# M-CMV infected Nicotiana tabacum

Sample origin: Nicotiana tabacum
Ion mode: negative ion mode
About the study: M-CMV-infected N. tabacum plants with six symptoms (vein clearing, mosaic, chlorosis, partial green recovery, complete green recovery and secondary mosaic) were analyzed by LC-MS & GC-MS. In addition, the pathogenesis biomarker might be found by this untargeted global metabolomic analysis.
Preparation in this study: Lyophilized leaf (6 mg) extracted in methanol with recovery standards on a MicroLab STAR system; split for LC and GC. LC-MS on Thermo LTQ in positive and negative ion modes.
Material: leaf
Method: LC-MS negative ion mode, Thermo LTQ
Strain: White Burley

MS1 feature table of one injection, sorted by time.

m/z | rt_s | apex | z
279.1 | 66 | 6.8e3 | 1
330.1 | 69 | 1.7e4 | 1
405.1 | 70 | 7.9e3 | 1
218.0 | 70 | 1.2e5 | 1
246.9 | 70 | 3.4e4 | 1
123.2 | 70 | 1.2e4 | -
203.1 | 70 | 7.3e3 | 1
309.2 | 71 | 1.9e4 | 1
180.1 | 71 | 7.3e3 | -
168.0 | 73 | 2.4e4 | 1
187.1 | 73 | 6.7e3 | -
150.0 | 74 | 6.9e3 | -
242.1 | 76 | 7.5e3 | 1
244.0 | 76 | 1.1e4 | 1
208.1 | 78 | 5.9e3 | -
500.2 | 80 | 1.6e4 | 1
361.1 | 80 | 5.7e3 | 1
329.0 | 80 | 5.6e3 | -
243.1 | 82 | 2.7e5 | 1
486.9 | 82 | 2.3e4 | 1
111.0 | 82 | 1.7e4 | -
289.0 | 82 | 1.3e4 | 1
283.1 | 82 | 9.8e3 | 1
342.7 | 82 | 5.3e3 | -
306.0 | 83 | 2.8e4 | 1
279.1 | 83 | 1.4e4 | 1
281.1 | 83 | 5.2e3 | 1
377.0 | 83 | 1.4e4 | 1
133.0 | 84 | 5.1e5 | 1
191.0 | 84 | 8.9e3 | -
130.1 | 84 | 2.2e4 | -
218.1 | 86 | 7.8e4 | 1
237.0 | 86 | 1.0e4 | 1
243.0 | 86 | 6.2e4 | 1
346.0 | 87 | 4.1e4 | 1
216.0 | 88 | 5.9e3 | 1
385.1 | 94 | 4.4e4 | 1
419.1 | 94 | 5.8e3 | -
282.1 | 95 | 1.8e4 | -
207.0 | 95 | 6.4e3 | 1
134.0 | 96 | 2.1e5 | 1
197.0 | 96 | 4.3e4 | 1
293.1 | 96 | 1.7e4 | 1
180.0 | 96 | 6.4e3 | -
260.9 | 96 | 1.7e4 | 1
282.0 | 97 | 1.5e4 | -
232.1 | 97 | 1.1e4 | 1
293.1 | 99 | 1.8e4 | 1
446.2 | 99 | 7.5e3 | 1
357.1 | 100 | 6.7e3 | 1
430.2 | 101 | 5.8e3 | 1
330.1 | 102 | 2.4e4 | 1
136.0 | 104 | 1.1e4 | -
187.0 | 105 | 6.3e3 | -
339.2 | 106 | 1.3e4 | 1
307.1 | 108 | 1.5e4 | 1
251.1 | 108 | 1.1e4 | 1
504.2 | 109 | 5.6e3 | 1
354.9 | 112 | 1.1e4 | 1
342.0 | 115 | 5.8e3 | 1
172.1 | 115 | 1.5e5 | 1
171.1 | 115 | 8.2e4 | -
170.1 | 115 | 4.7e4 | -
307.1 | 115 | 5.6e3 | 1
169.1 | 115 | 1.6e4 | -
337.2 | 116 | 1.1e4 | 1
164.0 | 117 | 4.6e4 | -
327.2 | 119 | 5.1e3 | 1
241.1 | 121 | 6.6e3 | -
186.0 | 121 | 1.7e4 | -
208.1 | 130 | 1.1e6 | 1
417.1 | 130 | 1.9e5 | 1
416.4 | 130 | 4.2e4 | -
254.0 | 130 | 1.9e4 | -
625.8 | 130 | 1.7e4 | 1
415.5 | 130 | 1.6e4 | -
648.4 | 130 | 1.5e4 | 1
439.3 | 130 | 1.3e4 | 1
664.4 | 130 | 8.6e3 | 1
455.3 | 130 | 5.6e3 | 1
207.1 | 131 | 9.9e4 | -
625.3 | 131 | 6.0e3 | -
253.2 | 131 | 5.8e3 | -
203.1 | 131 | 1.5e4 | 1
247.1 | 134 | 8.2e3 | 1
351.2 | 136 | 1.1e4 | 1
307.2 | 136 | 5.0e3 | 1
367.9 | 137 | 2.0e4 | 1
307.1 | 140 | 7.9e3 | 1
279.2 | 140 | 7.6e3 | 1
526.0 | 142 | 6.2e3 | 1
368.0 | 144 | 3.2e4 | 1
350.1 | 144 | 1.3e4 | 1
299.1 | 145 | 1.8e4 | 1
337.1 | 146 | 7.0e3 | 1
194.9 | 148 | 7.0e3 | 1
351.1 | 150 | 7.4e4 | 1
349.1 | 150 | 6.1e3 | -
126.1 | 154 | 2.3e4 | -
467.2 | 154 | 1.2e4 | 1
125.1 | 154 | 5.9e3 | -
342.1 | 158 | 8.6e3 | 1
319.1 | 161 | 2.0e4 | 1
146.0 | 162 | 7.2e3 | -
261.1 | 163 | 2.1e4 | 1
319.1 | 164 | 1.5e4 | 1
175.0 | 164 | 1.4e4 | 1
450.2 | 164 | 8.3e3 | 1
144.9 | 166 | 1.3e4 | -
683.2 | 166 | 5.0e3 | 1
472.3 | 167 | 7.8e3 | 1
687.3 | 175 | 6.1e3 | 1
686.3 | 175 | 3.1e4 | 1
387.3 | 175 | 5.2e3 | 1
198.1 | 176 | 1.9e6 | 1
200.1 | 176 | 6.0e5 | 1
398.9 | 176 | 1.6e5 | 1
401.0 | 176 | 4.9e4 | 1
600.1 | 176 | 1.8e4 | 1
243.9 | 176 | 1.4e4 | 1
620.2 | 176 | 1.4e4 | 1
618.2 | 176 | 1.3e4 | -
819.0 | 176 | 1.1e4 | 1
421.2 | 176 | 1.1e4 | 1
821.0 | 176 | 1.1e4 | 1
234.0 | 176 | 1.0e4 | 1
282.0 | 176 | 9.1e3 | -
236.0 | 176 | 8.8e3 | 1
437.2 | 176 | 7.1e3 | 1
261.1 | 176 | 6.9e3 | 1
636.2 | 176 | 6.4e3 | 1
293.2 | 176 | 6.2e3 | 1
216.2 | 176 | 5.3e3 | -
396.9 | 176 | 2.2e5 | 1
419.1 | 176 | 1.4e4 | 1
634.2 | 176 | 8.0e3 | -
823.0 | 176 | 6.9e3 | 1
246.0 | 176 | 5.5e3 | -
622.2 | 176 | 5.5e3 | 1
468.0 | 177 | 1.3e4 | 1
470.1 | 177 | 5.4e3 | -
702.3 | 177 | 2.1e4 | 1
269.1 | 177 | 1.0e4 | 1
681.1 | 179 | 2.1e4 | 1
855.3 | 179 | 6.8e3 | 1
331.1 | 180 | 5.1e3 | 1
227.0 | 182 | 1.0e4 | 1
215.1 | 182 | 6.1e3 | 1
146.0 | 183 | 6.2e3 | -
403.2 | 183 | 6.6e3 | 1
350.2 | 185 | 1.0e4 | 1
686.3 | 185 | 2.0e4 | 1
385.2 | 185 | 8.4e3 | 1
702.3 | 185 | 6.2e3 | 1
387.1 | 188 | 9.6e3 | 1
869.4 | 188 | 5.2e3 | 1
484.1 | 190 | 1.1e4 | -
488.8 | 190 | 3.6e4 | 1
486.1 | 190 | 1.8e4 | -
509.0 | 190 | 8.8e3 | 1
242.1 | 191 | 5.0e5 | 1
244.0 | 191 | 5.0e5 | 1
486.8 | 191 | 8.2e4 | 1
777.8 | 191 | 1.4e4 | 1
509.1 | 191 | 8.8e3 | 1
328.0 | 191 | 6.6e3 | -
325.9 | 191 | 5.4e3 | -
507.0 | 191 | 5.3e3 | 1
998.8 | 191 | 5.1e3 | 1
779.9 | 191 | 1.1e4 | 1
226.2 | 191 | 9.4e3 | -
627.1 | 191 | 5.6e3 | 1
625.1 | 191 | 5.4e3 | -
839.4 | 192 | 2.5e4 | 1
725.4 | 192 | 5.3e3 | 1
229.1 | 193 | 1.6e4 | 1
698.4 | 194 | 3.7e4 | 1
535.3 | 195 | 3.1e4 | 1
598.1 | 195 | 1.0e4 | 1
381.2 | 197 | 1.1e4 | 1
417.2 | 199 | 8.0e3 | 1
837.4 | 200 | 8.4e3 | 1
803.1 | 200 | 5.7e3 | 1
146.0 | 201 | 6.6e3 | -
821.3 | 201 | 6.5e3 | 1
417.3 | 202 | 3.1e4 | 1
449.2 | 207 | 2.8e4 | 1
837.3 | 207 | 6.1e3 | 1
411.0 | 208 | 5.6e3 | -
484.2 | 211 | 2.6e4 | 1
486.2 | 211 | 9.6e3 | 1
625.2 | 211 | 8.4e3 | 1
299.2 | 212 | 1.2e4 | 1
144.1 | 212 | 5.9e3 | -
431.3 | 215 | 1.6e4 | 1
983.3 | 217 | 6.2e3 | 1
431.3 | 218 | 4.3e4 | 1
228.2 | 218 | 6.8e3 | -
215.2 | 218 | 5.2e3 | -
821.4 | 219 | 2.2e5 | 1
843.2 | 219 | 6.2e3 | 1
895.4 | 219 | 5.8e3 | 1
698.4 | 221 | 1.1e4 | 1
481.3 | 222 | 5.0e3 | 1
463.1 | 223 | 9.4e3 | 1
803.4 | 224 | 9.2e3 | -
587.4 | 226 | 5.8e3 | 1
938.2 | 226 | 5.2e3 | 1
517.2 | 227 | 5.9e3 | 1
821.2 | 228 | 5.7e3 | 1
803.4 | 229 | 1.6e4 | 1
835.4 | 229 | 1.8e5 | 1
401.2 | 229 | 8.7e3 | 1
357.2 | 230 | 7.8e3 | 1
805.4 | 233 | 2.1e4 | 1
445.4 | 234 | 5.2e3 | 1
424.9 | 236 | 7.4e3 | 1
413.3 | 237 | 2.2e4 | 1
803.4 | 237 | 6.5e3 | 1
357.2 | 237 | 1.5e4 | 1
601.4 | 237 | 6.4e3 | 1
819.3 | 239 | 1.4e4 | 1
850.4 | 240 | 6.0e3 | 1
470.4 | 243 | 7.6e3 | -
242.2 | 244 | 6.7e4 | 1
158.1 | 249 | 1.8e6 | 1
157.1 | 249 | 2.9e5 | -
402.3 | 249 | 1.0e4 | -
827.4 | 249 | 1.0e4 | 1
204.1 | 249 | 8.8e3 | 1
805.3 | 249 | 4.1e5 | 1
327.3 | 250 | 6.8e5 | 1
655.0 | 250 | 2.7e4 | 1
363.0 | 250 | 1.4e4 | 1
155.2 | 250 | 1.0e4 | -
349.2 | 250 | 8.7e3 | 1
411.0 | 250 | 5.9e3 | 1
334.1 | 251 | 6.8e3 | 1
803.4 | 252 | 1.6e4 | 1
203.1 | 252 | 7.5e3 | -
321.1 | 253 | 5.0e3 | 1
403.3 | 255 | 5.7e3 | 1
173.2 | 255 | 6.6e3 | 1
835.4 | 256 | 1.4e4 | 1
329.3 | 257 | 1.5e4 | 1
399.2 | 257 | 7.5e3 | 1
967.3 | 258 | 5.9e3 | 1
383.0 | 260 | 5.1e3 | 1
83.0 | 261 | 8.7e3 | -
329.3 | 263 | 3.7e5 | 1
659.1 | 263 | 1.0e4 | -
351.2 | 263 | 6.2e3 | 1
413.0 | 263 | 5.8e3 | 1
803.4 | 265 | 2.2e5 | 1
825.4 | 265 | 9.4e3 | 1
401.4 | 265 | 8.4e3 | 1
329.3 | 267 | 4.8e4 | 1
353.2 | 267 | 4.1e4 | 1
456.4 | 269 | 1.1e4 | 1
311.2 | 271 | 2.2e4 | 1
329.4 | 273 | 6.1e3 | -
523.0 | 273 | 5.1e3 | 1
341.3 | 275 | 5.6e3 | 1
309.2 | 279 | 2.9e4 | 1
209.1 | 281 | 5.7e3 | 1
157.1 | 282 | 1.7e4 | -
715.2 | 284 | 2.5e4 | 1
187.1 | 284 | 8.3e3 | 1
293.2 | 285 | 2.1e5 | 1
587.0 | 285 | 1.1e4 | 1
377.0 | 285 | 1.3e4 | 1
569.0 | 285 | 5.6e3 | 1
305.1 | 286 | 5.6e3 | 1
311.2 | 290 | 9.7e3 | 1
447.3 | 290 | 6.3e3 | 1
501.4 | 292 | 5.1e3 | 1
483.0 | 293 | 1.5e4 | -
311.3 | 293 | 1.4e4 | -
505.4 | 293 | 6.0e3 | 1
197.1 | 293 | 1.2e4 | -
309.3 | 295 | 2.0e4 | 1
503.4 | 296 | 2.0e4 | 1
733.2 | 296 | 1.0e4 | -
291.2 | 297 | 6.9e3 | -
144.9 | 298 | 1.5e4 | -
190.2 | 299 | 3.6e5 | 1
189.5 | 299 | 1.2e5 | -
226.2 | 299 | 1.2e4 | -
291.2 | 299 | 8.0e3 | -
699.2 | 299 | 5.5e3 | 1
171.2 | 300 | 7.2e3 | -
309.4 | 301 | 1.3e4 | 1
505.4 | 302 | 6.4e3 | 1
337.2 | 302 | 7.7e4 | 1
311.3 | 302 | 1.7e4 | 1
380.6 | 302 | 1.5e4 | -
491.4 | 302 | 1.3e4 | 1
292.2 | 302 | 8.3e3 | -
428.9 | 302 | 5.6e3 | -
277.3 | 303 | 8.4e3 | 1
447.3 | 305 | 2.7e4 | 1
179.1 | 305 | 2.6e4 | -
483.2 | 305 | 8.1e3 | 1
267.3 | 305 | 7.9e3 | -
697.1 | 305 | 5.5e3 | -
365.3 | 306 | 6.0e3 | 1
269.3 | 307 | 7.7e3 | -
194.1 | 307 | 6.2e3 | 1
291.3 | 307 | 5.5e4 | 1
293.3 | 307 | 9.3e4 | 1
315.3 | 308 | 2.8e4 | 1
699.1 | 308 | 1.5e4 | 1
313.4 | 308 | 1.4e4 | 1
277.2 | 308 | 1.3e4 | 1
309.3 | 308 | 9.6e3 | -
607.1 | 310 | 6.1e3 | -
315.3 | 310 | 4.1e4 | 1
293.3 | 312 | 2.7e4 | 1
263.3 | 312 | 7.9e3 | -
295.3 | 312 | 4.5e4 | -
456.8 | 312 | 2.7e4 | 1
635.2 | 312 | 2.5e4 | 1
321.3 | 312 | 2.4e4 | 1
311.3 | 312 | 1.6e4 | -
343.3 | 312 | 6.5e3 | 1
412.9 | 313 | 1.5e4 | -
775.5 | 313 | 9.2e3 | 1
633.1 | 313 | 2.3e4 | 1
633.2 | 314 | 1.2e4 | 1
222.4 | 314 | 1.0e4 | -
319.4 | 314 | 7.4e3 | -
593.2 | 314 | 1.0e4 | -
621.1 | 315 | 1.0e5 | 1
199.2 | 315 | 4.8e4 | 1
699.2 | 315 | 3.8e4 | 1
620.4 | 315 | 9.1e3 | -
551.2 | 315 | 6.1e3 | 1
295.4 | 316 | 7.6e4 | 1
297.4 | 316 | 7.2e4 | 1
385.3 | 316 | 1.4e4 | 1
355.2 | 316 | 5.0e3 | -
277.3 | 317 | 3.6e4 | 1
593.1 | 317 | 1.7e4 | 1
579.2 | 317 | 9.5e3 | 1
249.3 | 317 | 8.6e3 | -
307.3 | 317 | 7.2e3 | 1
928.5 | 317 | 5.5e3 | -
265.3 | 318 | 1.0e5 | 1
327.0 | 318 | 1.4e4 | -
596.6 | 318 | 5.0e3 | 1
663.2 | 318 | 1.5e4 | 1
675.2 | 318 | 8.6e3 | 1
902.0 | 318 | 6.9e3 | 1
321.3 | 318 | 1.6e4 | -
238.5 | 318 | 1.2e4 | -
932.9 | 318 | 9.1e3 | 1
671.2 | 318 | 6.9e3 | 1
657.1 | 318 | 6.4e3 | -
635.2 | 319 | 4.1e5 | 1
551.3 | 319 | 1.9e4 | 1
681.3 | 319 | 8.5e3 | 1
671.5 | 319 | 7.1e3 | 1
698.1 | 319 | 5.8e3 | -
352.4 | 319 | 5.7e3 | -
213.3 | 319 | 4.1e5 | 1
293.3 | 320 | 2.8e4 | 1
299.4 | 320 | 2.5e4 | -
291.4 | 320 | 7.0e3 | 1
396.4 | 320 | 5.5e3 | -
298.4 | 320 | 9.3e3 | -
311.4 | 321 | 1.7e5 | 1
372.9 | 321 | 4.0e4 | 1
593.2 | 321 | 3.5e4 | 1
642.7 | 321 | 1.1e4 | 1
309.4 | 321 | 1.0e4 | -
577.5 | 321 | 9.5e3 | 1
395.2 | 321 | 7.1e3 | -
627.6 | 321 | 6.1e3 | -
677.1 | 322 | 4.5e4 | 1
269.3 | 322 | 1.4e4 | 1
989.0 | 322 | 1.2e4 | -
641.5 | 322 | 1.5e4 | -
481.5 | 322 | 5.3e3 | -
235.3 | 322 | 5.1e3 | -
657.4 | 323 | 4.8e4 | 1
912.8 | 323 | 1.3e4 | -
431.3 | 323 | 5.9e3 | -
254.4 | 323 | 4.8e6 | 1
252.7 | 323 | 2.2e5 | -
510.5 | 323 | 4.4e4 | -
913.4 | 323 | 4.1e4 | 1
251.7 | 323 | 3.1e4 | -
505.5 | 323 | 3.0e4 | 1
507.5 | 323 | 2.8e4 | -
300.2 | 323 | 1.7e4 | -
353.3 | 323 | 9.4e3 | 1
586.6 | 323 | 6.2e3 | 1
655.6 | 323 | 3.3e4 | 1
227.3 | 324 | 9.9e4 | 1
653.5 | 324 | 1.6e4 | -
